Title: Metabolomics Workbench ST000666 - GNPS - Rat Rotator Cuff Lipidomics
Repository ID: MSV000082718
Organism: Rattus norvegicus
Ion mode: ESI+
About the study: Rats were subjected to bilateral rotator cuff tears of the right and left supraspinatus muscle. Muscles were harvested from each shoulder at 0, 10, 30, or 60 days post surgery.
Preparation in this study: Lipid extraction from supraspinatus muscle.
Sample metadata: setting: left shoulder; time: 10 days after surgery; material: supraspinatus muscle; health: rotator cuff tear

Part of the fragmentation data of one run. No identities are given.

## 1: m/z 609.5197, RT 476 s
577.515 100
313.273 49
577.571 41
339.288 40
595.527 30
609.523 23
265.270 22
264.267 21
595.578 6
282.277 4
239.234 3
283.282 3
559.564 3

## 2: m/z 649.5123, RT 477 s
649.516 100
644.530 80
577.519 45
339.290 23
387.289 22
313.275 20
627.532 19
631.620 6
311.238 5
385.274 5
609.521 5
293.228 3

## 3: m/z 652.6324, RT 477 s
649.515 100
652.630 74
381.300 61
575.500 37
353.268 33
644.530 32
379.284 31
355.284 25
634.611 21
577.516 20
547.470 17
59.063 15
644.582 14
616.599 9
387.290 9
264.269 8
313.273 7
627.533 6
339.289 6
631.622 6
407.314 5
263.237 4

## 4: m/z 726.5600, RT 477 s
702.558 100
653.550 85
667.524 45
726.559 43
617.512 24
381.298 23
407.316 18
667.631 17
597.479 14
685.539 14
405.299 11
355.288 10
702.488 10
667.485 9
575.507 8
652.554 8
311.237 7
429.290 7
635.531 7
293.229 6
653.622 6
652.629 5

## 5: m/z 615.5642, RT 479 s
576.570 100
264.269 65
580.528 57
615.560 32
371.055 24
339.290 20
314.276 15
594.581 15
340.293 14
337.274 13
341.295 13
558.556 12
315.278 11
313.273 11
282.279 9
342.299 8
316.283 7
598.539 7
579.533 5
252.271 5
578.522 4
311.259 4

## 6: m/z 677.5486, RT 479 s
617.508 100
669.535 52
677.543 25
633.483 14
341.308 6
579.535 4
311.236 4

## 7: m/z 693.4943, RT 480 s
691.521 100
688.586 42
671.559 38
633.475 33
59.064 24
653.552 22
686.199 22
339.288 19
389.306 15
617.503 14
686.561 13
321.209 12
688.210 11
341.305 11
691.578 9
315.268 6
691.616 5
686.598 5
600.496 4
688.184 4
677.541 4
339.219 4

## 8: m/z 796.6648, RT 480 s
693.530 100
796.660 98
691.523 31
633.472 18
616.597 16
688.583 13
671.558 10
184.072 9
264.269 8
686.203 6
634.609 6
339.220 6
653.543 5
339.288 5
321.208 5
688.198 5
655.555 4
389.303 4
618.617 4
655.589 3
686.574 3

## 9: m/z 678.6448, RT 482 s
603.534 100
339.288 68
670.539 64
379.283 50
381.300 46
678.646 39
601.516 32
670.596 28
387.288 13
661.533 9
653.547 7
59.063 7
265.253 6
407.313 4
635.533 4
263.236 4
385.275 4
573.490 3

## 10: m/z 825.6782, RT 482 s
823.665 100
825.670 71
764.592 48
640.601 36
766.597 9
684.599 8
642.605 4

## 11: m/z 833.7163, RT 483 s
827.699 100
184.073 35
825.672 15
823.668 8
686.616 6
766.597 4
764.598 4

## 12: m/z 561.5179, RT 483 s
217.018 100
561.523 24
411.044 14
